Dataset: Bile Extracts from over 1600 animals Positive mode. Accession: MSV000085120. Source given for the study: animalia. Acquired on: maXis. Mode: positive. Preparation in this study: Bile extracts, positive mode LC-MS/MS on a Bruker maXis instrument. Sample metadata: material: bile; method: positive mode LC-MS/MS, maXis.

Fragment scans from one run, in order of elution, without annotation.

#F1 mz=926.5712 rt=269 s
mz = 148.0021 238.0690 242.0483 260.0464 353.2108 453.2939 455.3007 462.2195 471.1726 471.3021 472.3149 473.3156 502.2687 503.3100 520.3047 536.2495 538.3235 542.2934 554.2582 556.2780 560.3027 561.3028 578.3123 594.2748 595.2935 596.2905 596.3258 597.2794 597.3262 598.2147 598.3088 612.2753 903.4966 922.0117 923.0146 924.3857
rel_int = 17 15 6 6 5 11 5 6 7 100 38 6 7 6 10 5 6 12 7 6 6 10 25 15 5 25 44 8 9 6 6 10 7 8 10 6

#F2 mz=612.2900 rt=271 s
mz = 121.0925 149.0739 159.0916 162.0187 166.0848 167.0870 184.0728 187.1392 211.1309 251.1218 253.1470 253.1978 258.1119 273.1624 281.1339 281.1757 284.1328 291.1687 325.1575 339.1813 364.1848 381.3173 471.3049 488.2620 558.2560 569.2420 587.2588 589.2742 590.2615 594.2808 595.2689 607.2717 609.3604 610.2608 610.3239 612.2878
rel_int = 7 9 8 12 16 9 11 7 9 8 9 9 7 13 8 9 15 15 8 8 8 9 10 7 7 15 11 20 16 24 14 7 9 19 8 100

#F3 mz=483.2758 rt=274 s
mz = 95.0808 107.0772 126.0194 133.0967 145.0939 147.1136 157.0966 159.1136 169.0918 171.1152 173.1273 184.0705 185.1276 187.1460 199.1486 201.1593 211.1456 213.1642 217.1632 225.1590 227.1770 239.1771 243.2037 251.1743 252.1828 257.2229 269.1873 271.1984 279.2118 307.2390 309.2471 349.2902 350.2883 367.3004 368.2953 385.3048
rel_int = 15 18 16 14 27 23 16 29 18 17 27 33 21 30 24 24 27 25 15 19 20 22 28 32 19 26 38 14 16 19 14 67 14 100 32 58

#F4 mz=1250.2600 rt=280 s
mz = 464.2826 465.2825 466.2841 482.2937 483.2978 484.2910 500.3019 501.3081 502.3076 999.6002 1000.6030 1001.6086 1002.6047
rel_int = 100 29 9 73 22 7 42 13 6 38 29 14 4

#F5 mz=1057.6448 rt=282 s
mz = 126.0162 238.0737 248.0889 250.1092 255.2067 316.1538 379.2971 397.3071 464.2802 465.2849 482.2901 504.3123 505.3145 506.3152 520.3103 522.3227 523.3266 538.3169 540.3332 541.3394 542.3372 556.3324 558.3422 559.3482
rel_int = 5 10 5 5 6 6 8 13 47 13 12 100 33 8 6 42 13 6 51 16 5 11 11 5

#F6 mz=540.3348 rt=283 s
mz = 105.0578 126.0151 143.0818 145.0934 147.1144 157.0976 159.1125 163.1497 184.0704 185.1265 187.1441 197.1260 199.1418 201.1626 208.0594 213.1588 215.1802 227.1743 241.1936 248.0910 250.1042 251.1733 253.1942 255.2071 256.2092 271.1990 379.3010 395.2943 396.2964 413.2992 502.2286 502.2804 504.3128 505.3091 520.2435 538.2448
rel_int = 18 60 21 24 20 15 26 14 41 26 28 15 44 20 16 37 16 22 19 21 40 14 47 93 22 18 36 36 14 24 14 15 65 17 22 100

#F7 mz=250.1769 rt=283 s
mz = 108.0833 124.9943 184.0703 185.0755
rel_int = 5 15 100 12

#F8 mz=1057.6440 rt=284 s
mz = 126.0188 184.0697 236.0583 238.0718 248.0902 255.2088 256.2094 266.1032 267.1032 273.2194 274.2246 377.2826 395.2860 397.3083 464.2812 465.2778 466.2777 482.3152 499.3494 500.3472 502.2958 503.3048 504.3120 505.3120 520.3112 521.3105 522.2972 523.2924 538.3183 539.3209 540.3105 555.2881 556.3295 557.3300 558.3385 578.3102
rel_int = 7 10 30 12 7 100 26 93 10 40 7 7 11 6 31 10 7 6 9 7 25 11 47 15 68 28 49 14 73 27 15 8 97 35 24 7

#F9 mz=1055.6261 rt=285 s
mz = 126.0158 238.0705 239.0807 250.1130 255.2089 256.2140 266.1016 273.2200 379.2937 395.2913 397.2399 397.3087 398.3101 415.3153 464.2812 465.2804 482.2926 500.3015 502.2932 503.3001 504.3136 505.3188 506.3095 520.3085 521.3040 522.3251 523.3290 538.3208 539.3212 540.3362 541.3358 556.3312 557.3318 558.3461 559.3499 560.3438
rel_int = 5 43 6 5 26 5 15 10 7 6 5 43 10 12 35 14 13 11 13 6 63 17 6 15 6 45 16 17 5 52 20 33 9 100 35 8

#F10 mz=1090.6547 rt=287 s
mz = 220.0628 238.0717 239.0744 255.2071 273.2185 379.3005 397.3104 398.3130 415.3139 502.2986 504.3123 505.3176 506.3094 522.3248 523.3232 540.3340 541.3372 542.3488 558.3438 559.3466 560.3525
rel_int = 4 54 6 7 5 7 22 6 6 7 58 17 6 40 13 47 15 6 100 31 11

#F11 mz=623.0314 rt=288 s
mz = 125.9860 287.9474 289.9422 329.9576 331.9537 333.9445 351.9574 353.9579 373.9660 393.9701 413.9774 415.9712 455.9885 457.9826 475.9927 477.9891 478.9938 540.0048 541.0097 558.0168 623.0327
rel_int = 4 6 7 5 13 5 9 6 5 22 14 15 22 8 22 39 5 99 11 37 100

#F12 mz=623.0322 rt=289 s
mz = 269.9359 287.9471 289.9420 290.9267 291.9361 329.9578 331.9531 333.9454 351.9609 373.9650 393.9704 395.9661 413.9751 415.9729 455.9873 457.9825 475.9937 477.9892 478.9876 540.0063 541.0095 558.0181 623.0343
rel_int = 5 5 7 5 5 4 12 4 8 5 24 4 15 15 22 7 24 40 5 100 12 34 93

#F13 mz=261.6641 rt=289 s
mz = 96.0785 105.0642 107.0772 108.0042 109.0933 119.0792 121.0958 123.1117 126.0168 130.0767 131.0794 133.0960 135.1155 143.0826 145.0973 146.1031 147.1116 157.0948 159.1115 161.1290 171.1150 173.1303 175.1509 185.1273 186.1275 187.1457 197.1305 199.1449 201.1615 214.1671 215.1782 225.0435 227.1842 253.1924 255.2052 256.2110
rel_int = 6 7 12 24 8 9 6 6 100 6 12 9 8 7 23 7 20 12 22 17 15 24 6 17 5 9 7 12 6 6 7 6 7 7 16 8

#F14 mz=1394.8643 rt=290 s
mz = 238.0729 522.3239 540.3347 558.3444 559.3491 560.3472 683.3642 990.6736 991.6768 1115.6906 1116.6857
rel_int = 7 7 13 100 33 11 4 6 5 6 5

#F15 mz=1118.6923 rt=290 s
mz = 238.0721 255.2071 379.2982 397.3083 398.3139 415.3181 504.3128 505.3168 506.3138 522.3239 523.3287 524.3261 540.3340 541.3384 542.3359 558.3446 559.3483 560.3469
rel_int = 31 5 4 16 6 5 58 22 7 46 17 5 42 16 5 100 37 12

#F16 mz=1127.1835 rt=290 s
mz = 238.0720 455.3055 504.3106 505.3146 522.3292 523.3260 540.3361 541.3356 558.3438 559.3465 560.3503 562.3163 580.2432 580.3281 581.3249 582.3126 1012.6556
rel_int = 16 10 23 9 34 7 29 13 100 33 10 7 7 66 21 6 5

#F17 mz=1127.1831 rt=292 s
mz = 238.0747 504.3125 505.3149 522.3253 523.3268 524.3257 534.3199 540.3353 541.3405 542.3367 558.3463 559.3524 560.3445 562.3096 575.3662 580.3264 581.3292 582.3306 1012.6581 1115.6893 1116.6985
rel_int = 8 51 17 63 20 8 4 52 19 5 82 33 12 5 5 100 35 13 5 12 6

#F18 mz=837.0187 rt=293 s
mz = 238.0702 379.2984 504.3130 505.3156 506.3138 522.3245 523.3275 524.3285 540.3373 541.3376 558.3463 559.3502 580.3284
rel_int = 10 7 100 34 11 77 23 7 21 7 17 7 5

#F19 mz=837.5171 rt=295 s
mz = 238.0732 379.2984 504.3150 505.3152 506.3159 518.2952 522.3247 523.3262 524.3207 536.2954 540.3324 541.3297 558.3399 559.3536 562.3251 580.3293 581.3300
rel_int = 17 11 100 35 10 8 73 28 7 4 22 8 16 5 7 19 5

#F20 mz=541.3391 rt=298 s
mz = 104.0999 109.0963 119.0823 126.0178 133.0984 143.0834 145.0971 147.1118 149.1290 157.0970 159.1137 160.1183 161.1263 171.1148 173.1306 184.0698 187.1449 197.1304 199.1440 201.1618 213.1586 222.0772 227.1783 239.1773 241.1904 250.1080 253.1961 255.2098 267.2084 269.1858 351.3017 379.2953 380.2991 504.3138 505.3177 506.3189
rel_int = 9 10 9 46 10 17 44 15 9 14 40 14 16 21 28 35 14 13 34 19 28 11 22 10 23 29 41 22 9 17 9 60 21 100 36 15

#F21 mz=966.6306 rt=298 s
mz = 104.1049 126.0149 220.0634 238.0730 253.1910 379.3013 397.3070 398.2957 504.2097 504.3138 505.3145 506.3120 518.2634 520.3110 522.3190 523.2949 523.3331 524.3281 526.2994 536.3140 540.2699 540.3392 541.3342 544.3100 558.2887 558.3462 559.2926 562.3196 580.3358 581.3142 596.3011 602.3071
rel_int = 5 7 5 13 4 13 13 6 6 100 33 9 7 7 58 10 17 7 5 5 6 17 8 4 25 15 9 9 6 6 6 5

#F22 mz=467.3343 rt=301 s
mz = 113.0524 121.0939 131.0814 143.0816 145.0973 147.1119 155.0816 157.0952 159.1129 161.1277 169.0979 171.1139 173.1285 183.1084 184.0704 185.1277 197.1254 199.1415 201.1585 209.1329 211.1454 212.1561 213.1622 225.1611 253.1937 254.1998 255.2095 271.1556 271.2018 283.2414 284.2474 287.1962 395.2914 396.2973 413.3072 414.3128
rel_int = 10 8 8 6 17 9 6 14 16 11 12 11 16 7 100 12 7 9 10 7 21 8 11 8 55 12 40 6 18 42 7 7 65 9 13 7

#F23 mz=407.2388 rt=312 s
mz = 107.0464 109.0976 119.0833 125.0629 130.0630 137.0964 141.0126 143.0761 144.0823 149.1248 158.0604 174.0906 175.1389 183.0481 185.0946 187.0239 193.0785 201.0999 203.0981 209.1255 211.1008 213.1312 235.1293 248.0668 254.1941 261.1638 295.1154 346.2685 347.1842 359.2463 372.2597 374.2725 388.2699 405.1813 405.2580 407.2394
rel_int = 4 10 12 8 8 5 4 5 4 6 4 4 9 6 6 4 4 5 4 4 4 4 4 4 5 6 9 4 5 4 4 5 5 11 30 100

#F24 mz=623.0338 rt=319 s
mz = 287.9472 289.9492 291.9399 329.9576 331.9517 333.9509 351.9591 353.9526 373.9600 393.9670 395.9609 413.9783 415.9698 455.9838 457.9780 475.9886 477.9875 478.9734 540.0056 541.0146 558.0162 559.0217 623.0308
rel_int = 8 9 5 5 14 7 12 6 6 20 5 16 12 22 7 26 43 4 100 13 40 5 99

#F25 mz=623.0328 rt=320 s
mz = 269.9301 287.9455 289.9424 290.9284 309.9517 311.9441 329.9596 331.9506 333.9507 351.9583 353.9585 371.9690 373.9651 393.9676 395.9667 413.9724 415.9733 455.9894 457.9831 475.9945 477.9880 478.9855 540.0056 541.0040 558.0180 623.0336
rel_int = 4 7 10 6 5 4 4 11 6 10 5 5 4 22 5 16 16 21 9 29 46 5 100 11 38 96

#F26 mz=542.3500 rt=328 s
mz = 95.0813 96.0851 107.0813 119.0862 121.0991 126.0173 133.0958 147.1140 161.1285 175.1440 184.0178 184.0701 185.0747 187.1399 189.1556 191.1386 201.1585 202.1640 205.1507 215.1749 227.1732 250.1058 255.2129 257.2245 344.1795 381.3151 382.3159 441.3329 442.3213 442.3435 459.3389 460.3541 504.3137 506.3335 507.3152 507.3400
rel_int = 13 11 17 14 11 30 12 20 22 30 12 100 14 17 12 14 46 12 12 32 12 27 27 21 13 43 11 50 19 22 39 31 12 76 20 25

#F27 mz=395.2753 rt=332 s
mz = 95.0830 107.0818 121.0895 122.0543 123.1118 131.0766 135.0741 136.0674 137.0947 139.1034 149.0982 161.1295 163.0684 169.0904 171.1106 173.1297 183.0598 183.1153 184.0734 187.1060 189.1225 193.1224 196.1130 209.0754 213.1508 219.1066 223.1074 223.1420 253.2030 261.1798 282.1471 287.1924 291.1964 357.1940 393.2614 395.2749
rel_int = 7 7 6 5 5 9 6 7 7 6 6 6 7 6 12 5 5 11 9 8 10 5 7 6 5 5 9 5 6 6 5 5 5 6 23 100

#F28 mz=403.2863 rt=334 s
mz = 125.0658 130.0599 144.0774 153.0622 157.0964 158.0858 168.0780 170.0579 175.0906 175.1174 184.0679 185.1064 222.1222 255.1455 272.1676 273.1631 278.2754 310.1273 310.1627 333.3203 352.1910 360.3354 365.3328 367.2096 369.2244 370.2254 378.3106 380.3269 382.3443 383.3432 384.3497 390.1612 392.3288 401.2236 401.2641 403.2885
rel_int = 28 10 52 10 6 6 6 14 8 37 9 6 7 16 33 5 5 5 6 7 6 6 5 8 27 6 7 8 100 28 7 5 9 15 5 8

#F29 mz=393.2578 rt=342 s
mz = 105.0325 107.0830 109.0923 117.0618 120.0895 131.0841 133.0968 138.9964 139.1084 145.0977 147.1146 157.0874 159.1136 161.0964 169.0994 171.1005 179.1051 184.0695 185.1249 187.1523 191.1072 193.1122 197.1037 201.1630 211.1447 214.1293 215.1805 253.1891 285.1883 287.1924 324.1600 373.2512 374.2405 391.2393 391.3282 393.2586
rel_int = 8 21 8 8 8 12 13 8 8 17 10 8 16 15 8 9 10 9 10 12 9 8 8 17 15 8 12 10 8 9 9 8 9 28 8 100

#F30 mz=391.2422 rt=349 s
mz = 99.0796 108.0785 131.0719 135.0748 136.0837 144.0856 145.0942 147.0808 149.0153 149.0792 150.0261 157.1123 158.0993 172.0890 175.0772 179.1064 184.0540 184.0712 187.1472 197.1274 213.1588 227.1449 230.0037 289.1574 312.0805 332.2338 344.2891 345.2563 351.2047 355.2673 372.2050 372.2553 389.1924 389.2249 389.3393 391.2444
rel_int = 7 6 9 7 6 7 9 7 8 6 7 7 5 6 6 8 7 10 8 8 7 8 9 7 24 5 6 6 7 8 9 10 7 10 6 100

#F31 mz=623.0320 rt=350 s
mz = 148.0011 247.9353 274.9324 287.9474 289.9444 291.9344 329.9576 331.9553 333.9465 351.9608 373.9622 391.9735 393.9679 395.9590 413.9745 415.9743 455.9843 457.9849 475.9910 477.9889 540.0054 541.0123 558.0159 559.0115 623.0333
rel_int = 5 4 5 5 9 6 4 12 5 10 5 6 19 5 19 15 24 5 24 39 98 13 36 5 100

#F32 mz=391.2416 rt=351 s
mz = 105.0639 107.0789 108.0789 109.0794 109.1014 123.1065 129.0643 132.0783 139.0324 139.0887 144.0900 149.0151 155.0993 157.0601 169.1053 173.1166 184.0639 200.0493 201.1583 203.1443 205.1596 217.0821 225.1038 230.0021 231.0776 261.2220 262.1174 266.2353 287.1330 312.0829 346.2596 349.1865 351.1948 389.2348 389.3229 391.2437
rel_int = 8 5 6 5 6 4 5 4 7 5 5 8 5 4 5 10 6 4 7 7 5 5 5 5 4 5 6 5 6 5 5 5 5 12 6 100

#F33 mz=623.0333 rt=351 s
mz = 269.9390 287.9452 289.9416 290.9290 329.9558 331.9455 351.9624 353.9602 373.9641 391.9717 393.9706 413.9766 415.9690 455.9873 457.9842 475.9894 477.9885 478.9790 539.8929 540.0054 541.0081 558.0159 623.0320
rel_int = 5 5 8 5 5 7 9 5 5 4 20 17 17 21 6 20 41 5 5 96 9 30 100

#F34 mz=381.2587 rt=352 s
mz = 95.0836 100.0703 105.0651 119.0812 131.0803 133.0624 136.0751 141.0491 145.0988 147.0748 149.0556 151.0715 157.0712 157.0986 173.1237 177.1170 183.0800 184.0729 187.1313 189.1619 191.0654 195.1095 197.1288 199.1430 207.1002 215.1454 225.0675 231.1757 251.1097 253.1858 259.1718 265.1974 335.1892 365.3161 379.2799 381.2597
rel_int = 7 6 9 6 13 8 8 6 19 8 5 12 6 8 7 6 6 21 6 6 6 12 7 10 6 6 6 7 7 8 9 6 6 6 71 100

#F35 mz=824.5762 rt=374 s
mz = 104.1007 184.0717 445.2685 469.2683 471.2835 472.2841 473.2905 504.3412 528.3417 530.3567 531.3614 532.3649
rel_int = 28 6 13 8 99 26 5 14 13 100 21 5

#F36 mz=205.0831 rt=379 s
mz = 111.0377 121.0216 148.9900 149.0206 150.0243 203.1681
rel_int = 6 45 14 100 13 6

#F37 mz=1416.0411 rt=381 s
mz = 482.3224 485.3231 487.3375 488.3408 489.3456 951.6902 952.6905
rel_int = 7 4 100 29 5 12 8

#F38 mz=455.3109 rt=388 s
mz = 453.2950 455.3105
rel_int = 12 100

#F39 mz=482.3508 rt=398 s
mz = 104.1003 124.9939 184.0714 310.3078 311.3118
rel_int = 26 8 38 100 19

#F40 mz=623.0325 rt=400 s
mz = 184.0714 245.9349 247.9240 283.0227 287.9310 289.9424 290.9298 291.9365 309.9505 321.2389 322.2405 325.2090 327.2254 328.2313 329.9527 331.9545 341.2997 345.2381 351.9577 352.9457 353.9522 373.9642 393.9677 395.9678 413.9725 415.9664 455.9837 457.9894 475.9967 477.9890 478.9943 540.0059 541.0099 558.0157 559.0219 623.0313
rel_int = 46 5 4 6 4 11 4 7 4 38 9 5 71 17 4 15 5 5 8 4 6 5 22 5 15 10 22 6 22 40 4 89 11 33 4 100
